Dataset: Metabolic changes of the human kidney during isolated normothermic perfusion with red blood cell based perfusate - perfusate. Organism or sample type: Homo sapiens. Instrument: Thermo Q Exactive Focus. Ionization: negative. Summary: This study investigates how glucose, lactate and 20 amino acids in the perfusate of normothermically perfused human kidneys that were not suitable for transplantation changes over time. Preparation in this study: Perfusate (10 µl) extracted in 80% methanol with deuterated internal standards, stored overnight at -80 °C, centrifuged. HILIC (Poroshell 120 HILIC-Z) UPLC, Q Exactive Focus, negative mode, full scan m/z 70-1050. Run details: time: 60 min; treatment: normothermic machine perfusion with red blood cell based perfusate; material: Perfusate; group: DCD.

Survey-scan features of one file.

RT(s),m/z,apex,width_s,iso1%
705,192.023,5.1e5,17,-
705,80.975,2.6e6,18,-
705,156.946,1.5e8,20,-
705,352.924,7.4e6,15,-
705,527.888,1.6e6,14,-
705,614.866,9.7e5,9,-
705,887.320,5.5e5,6,-
705,138.935,4.1e5,15,-
706,174.956,9.5e8,19,-
706,256.939,1.1e6,13,-
706,550.829,5.9e5,14,-
706,555.343,3.3e5,4,-
706,450.875,3.2e5,12,-
706,203.415,9.9e5,12,-
706,351.101,4.7e5,11,-
706,284.897,4.4e5,15,-
707,175.960,1.1e7,19,-
707,157.949,1.7e6,16,-
707,200.953,7.6e5,19,-
707,799.339,3.7e5,8,-
707,78.958,2.5e6,9,-
707,374.866,4.2e5,15,-
707,625.855,3.0e5,4,-
707,175.019,2.2e6,11,-
708,907.351,5.4e5,10,-
708,351.091,3.8e5,9,-
708,175.005,3.7e5,12,-
708,638.006,1.1e6,21,-
708,156.998,4.6e5,14,-
708,275.882,3.6e5,25,-
708,975.297,3.1e5,11,-
708,426.021,3.0e5,16,-
708,432.903,4.9e5,13,-
709,350.749,4.6e5,6,-
709,252.934,7.7e5,20,-
709,174.907,4.0e5,11,-
709,73.029,7.5e5,3,-
709,460.860,4.3e5,11,-
710,175.007,2.9e5,2,-
710,156.999,3.0e5,4,-
711,234.923,1.7e6,20,-
711,463.044,5.6e5,28,-
712,78.958,1.9e6,5,-
712,372.902,1.6e6,24,-
713,392.876,2.9e6,21,7
713,175.019,1.6e6,3,-
713,372.879,3.6e5,14,-
714,274.882,3.0e6,35,-
714,462.042,3.3e6,30,-
715,332.910,3.6e5,20,-
716,120.038,7.4e5,2,-
717,175.017,1.2e6,3,-
718,174.895,1.2e6,7,-
718,120.038,7.7e5,3,-
719,175.017,1.0e6,6,-
719,94.980,7.2e5,10,-
720,120.038,7.4e5,2,-
721,73.029,8.2e5,16,-
721,78.958,1.0e6,2,-
721,305.875,4.3e5,14,-
724,78.958,8.5e5,5,-
725,78.958,7.8e5,3,-
727,78.958,6.8e5,2,-
727,174.893,6.1e5,4,-
728,78.958,7.8e5,2,-
728,115.007,3.0e5,9,-
729,564.840,1.5e6,16,-
729,388.876,6.4e6,16,-
729,390.874,3.9e5,16,-
729,602.796,3.8e5,12,7
730,78.958,7.1e5,11,-
730,499.998,3.8e5,16,-
732,308.900,9.0e5,16,-
732,272.934,3.4e6,16,3
732,426.832,1.4e6,13,4
732,254.968,3.9e5,13,-
733,175.018,5.6e5,2,-
734,212.912,1.9e7,17,1
734,78.958,6.3e5,3,-
734,310.889,2.9e6,13,-
734,137.996,8.7e5,16,-
734,158.970,8.2e5,15,-
734,175.020,4.4e5,3,-
734,464.788,2.9e5,11,-
735,115.007,2.8e5,5,-
735,174.896,5.4e5,5,-
736,156.991,3.2e7,18,4
736,444.077,4.5e5,16,-
736,142.975,4.0e5,16,-
736,312.887,3.7e5,13,-
736,114.980,3.2e5,15,-
737,174.893,4.6e5,3,-
737,115.007,2.8e5,2,-
738,73.029,8.1e5,24,5
738,78.958,5.5e5,5,-
739,87.009,5.8e5,9,-
739,191.020,6.2e6,7,6
739,448.814,4.1e5,5,-
740,291.083,1.6e6,3,9
740,121.029,3.9e5,25,-
741,165.019,1.8e6,13,8
741,410.858,1.4e6,7,-
741,175.060,7.2e5,5,9
741,548.867,3.5e5,7,-
741,239.016,1.3e6,2,7
741,196.983,6.7e5,8,-
741,147.030,3.0e5,7,-
742,294.915,4.7e6,8,3
742,78.958,5.4e5,7,-
743,570.848,2.7e5,7,-
743,432.840,8.2e5,8,-
744,372.902,5.1e6,12,3
744,238.994,1.6e6,10,8
744,376.918,9.3e5,9,7
744,484.025,3.9e5,47,-
744,514.843,3.7e5,7,-
744,398.901,3.4e5,10,-
744,344.958,2.9e5,9,-
744,316.897,8.0e5,7,-
744,278.986,7.4e5,10,-
744,262.955,6.3e5,9,7
745,115.007,3.1e5,33,-
745,141.061,6.9e5,3,-
746,120.038,8.4e5,30,-
746,140.971,7.3e5,4,-
746,320.997,1.2e6,12,10
746,198.943,5.4e5,34,-
746,458.922,4.9e5,9,11
747,196.938,4.6e7,38,-
747,256.960,9.3e6,38,-
747,394.884,3.6e6,31,3
747,416.866,2.9e6,27,-
747,360.989,4.5e5,11,-
747,403.000,4.6e5,13,-
748,141.062,8.4e5,3,-
748,78.958,5.2e5,5,-
749,257.963,3.3e5,34,-
749,279.945,9.3e5,26,-
749,520.852,3.8e5,17,-
749,154.062,3.4e5,26,-
750,140.970,6.0e5,2,-
750,78.958,4.9e5,6,-
750,133.051,4.1e5,29,-
751,140.972,9.9e5,4,6
751,117.929,4.4e5,16,-
751,154.947,2.8e5,11,-
751,142.020,1.7e7,27,19
751,120.038,7.6e5,6,-
751,225.024,5.9e5,19,-
751,291.007,4.8e5,16,-
751,264.926,4.4e5,28,-
752,360.944,8.3e6,19,-
752,300.923,4.0e6,26,-
752,427.019,1.4e6,15,-
752,532.088,3.8e5,21,-
752,510.106,3.0e5,21,-
753,278.942,2.7e7,28,-
753,345.015,4.5e6,16,10
753,382.927,2.5e6,20,-
753,464.930,1.9e6,15,9
753,498.870,1.2e6,20,-
753,580.872,5.2e5,17,-
753,361.948,4.9e5,19,-
753,509.022,4.4e5,12,15
753,486.912,3.2e5,16,-
753,602.854,3.2e5,15,-
753,384.906,2.8e5,23,-
753,428.103,1.3e6,32,19
753,492.991,7.3e5,14,-
753,197.942,5.4e5,37,-
753,628.935,4.8e5,12,-
753,280.946,4.3e5,25,-
753,307.027,3.7e5,16,-
753,156.997,3.3e5,12,-
753,223.020,4.4e7,22,7
753,305.023,2.1e7,18,-
753,387.026,6.2e6,16,12
753,127.001,3.9e6,27,-
753,442.948,3.3e6,16,9
753,328.984,2.5e6,20,-
753,469.029,1.6e6,13,-
753,524.951,1.1e6,15,11
753,546.933,9.4e5,15,-
753,368.977,7.8e5,19,11
753,404.909,5.8e5,19,-
753,551.032,4.7e5,11,22
754,450.980,4.7e5,15,-
754,166.994,2.8e5,27,-
754,141.017,3.7e8,27,-
754,181.009,1.7e7,27,-
754,263.012,8.3e6,21,7
754,116.928,3.9e6,15,-
754,410.987,1.8e6,16,12
754,87.009,8.7e5,24,-
754,73.029,7.7e5,5,-
754,574.993,5.3e5,12,-
754,155.033,4.2e5,25,-
754,470.033,2.7e5,11,-
755,142.996,2.4e6,36,-
755,99.006,1.1e7,36,-
755,101.981,6.3e5,17,-
755,209.004,5.8e5,21,-
755,172.958,1.6e6,13,-
756,340.916,6.7e5,25,-
756,306.026,1.8e6,17,-
756,246.981,5.0e6,25,-
756,89.024,1.7e6,407,-
756,151.026,3.4e5,32,-
756,450.085,8.8e5,25,-
756,434.949,2.8e5,19,-
757,286.974,1.1e6,24,-
757,140.972,1.0e6,8,-
757,78.958,4.3e5,6,-
758,122.022,2.1e6,30,-
758,194.906,1.2e6,24,-
758,100.010,2.8e5,32,-
759,141.061,9.2e5,2,-
759,182.013,7.2e5,25,-
760,247.984,2.8e5,24,-
761,144.975,4.6e5,43,-
761,78.958,3.7e5,4,-
761,224.999,4.3e5,27,-
761,352.945,3.9e5,22,-
761,258.987,3.8e5,31,-
762,158.939,5.2e5,28,-
762,140.973,8.0e5,2,-
762,78.958,4.2e5,6,-
763,141.063,6.4e5,3,-
763,368.082,1.1e6,41,-
763,270.942,5.2e5,24,-
764,258.913,1.1e6,33,-
764,140.971,7.4e5,3,-
765,204.971,1.8e6,29,-
765,141.061,6.9e5,5,-
765,302.903,3.8e5,31,-
765,78.958,4.1e5,6,-
766,162.960,4.8e5,24,-
766,140.970,4.1e5,2,-
766,146.966,9.6e5,32,-
766,218.920,4.3e5,37,-
767,140.974,3.2e5,2,-
768,236.931,7.0e5,38,-
768,176.983,9.9e5,43,-
768,78.958,4.3e5,8,-
771,100.986,1.1e6,51,-
771,292.926,6.3e5,50,-
771,140.972,4.8e5,3,-
771,141.063,3.5e5,2,-
772,174.895,2.8e5,16,-
773,78.958,3.9e5,3,-
774,146.046,7.5e5,15,-
776,78.958,3.4e5,6,-
776,165.019,2.2e6,29,-
777,357.103,2.8e5,10,17
778,175.060,8.7e5,13,-
778,147.030,3.2e5,17,-
778,289.104,2.9e5,7,-
778,121.029,4.5e5,185,-
780,115.007,3.0e5,12,7
781,288.072,2.0e6,11,12
781,291.083,1.7e6,8,10
782,175.018,3.0e5,5,-
782,78.958,3.6e5,9,-
782,191.020,5.4e6,25,7
785,78.959,3.2e5,9,-
787,129.019,2.8e5,250,-
787,78.958,3.1e5,2,-
791,78.958,3.1e5,14,-
797,174.895,2.8e5,3,-
800,78.958,2.8e5,3,-
800,350.920,8.0e6,172,-
800,462.042,8.7e5,200,-
807,115.007,2.8e5,102,-
809,78.958,2.8e5,8,-
812,78.958,2.8e5,7,-
816,78.958,2.8e5,8,-
825,526.884,2.7e5,160,-
832,78.958,2.8e5,16,-
920,173.009,8.4e5,387,-
941,87.009,6.7e5,488,-
963,184.136,1.2e6,23,-
979,145.098,1.1e6,37,7
1031,392.876,3.8e5,311,-
1031,119.035,2.0e7,822,-
1059,121.031,6.4e5,489,-
1059,120.038,9.1e5,494,-
1079,275.882,3.4e5,346,-
1107,274.882,3.2e6,352,-
1110,112.986,6.2e5,537,-
1113,227.005,1.2e6,356,-
1127,234.923,2.6e6,62,-
1127,312.901,4.4e5,52,-
1129,156.001,4.3e5,530,-
1129,352.859,3.1e5,49,-
1129,155.002,8.4e6,611,-
1129,330.911,8.1e5,54,-
1134,252.934,2.3e6,60,-
1139,166.984,2.2e6,431,-
1139,347.102,1.4e6,462,9
1139,343.995,3.0e5,59,-
1147,196.903,3.9e5,85,-
1150,195.906,1.5e6,95,7
1150,194.906,8.8e6,112,-
1150,315.041,7.9e5,62,-
1150,284.920,3.2e5,72,-
1159,288.073,2.5e6,66,-
1160,272.883,7.9e5,96,-
1160,192.911,4.6e5,88,-
1163,291.083,7.3e5,55,11
1169,289.104,3.3e5,55,-
1188,166.054,3.4e6,525,-
1194,287.081,6.8e5,155,-
1202,247.990,4.1e5,85,-
1207,172.958,1.1e6,200,-
1216,286.078,7.7e6,237,-
1217,235.954,1.0e6,122,-
1230,94.981,4.5e6,483,-
1280,115.007,7.8e5,97,-
1283,115.007,8.3e5,4,-
1329,115.007,9.9e5,49,-
1339,115.007,1.1e6,14,-
1351,135.971,4.3e5,186,-
1351,133.077,3.9e5,149,-
1361,109.041,3.6e5,167,-
1362,117.929,2.8e5,243,-
1366,136.892,2.9e5,103,-
1369,134.895,1.1e6,105,-
1369,138.013,4.3e5,177,-
1371,283.264,1.4e6,110,-
1371,213.078,5.5e5,216,-
1371,186.104,1.7e6,195,11
1371,256.236,4.7e5,145,-
1375,73.029,8.3e5,626,-
1375,163.088,4.4e5,144,-
1375,149.108,3.4e5,103,-
1375,216.854,3.0e5,81,-
1376,182.093,7.8e5,110,-
1376,158.072,6.5e5,185,-
1380,212.075,5.2e6,235,-
1380,82.030,2.4e6,197,-
1380,116.929,2.3e6,255,-
1380,115.007,1.2e6,33,-
1380,147.093,9.1e5,154,10
1380,117.004,4.1e5,139,-
1380,149.072,3.9e5,143,-
1380,146.966,2.7e5,57,-
1380,255.233,2.7e6,170,-
1380,200.119,5.1e5,187,-
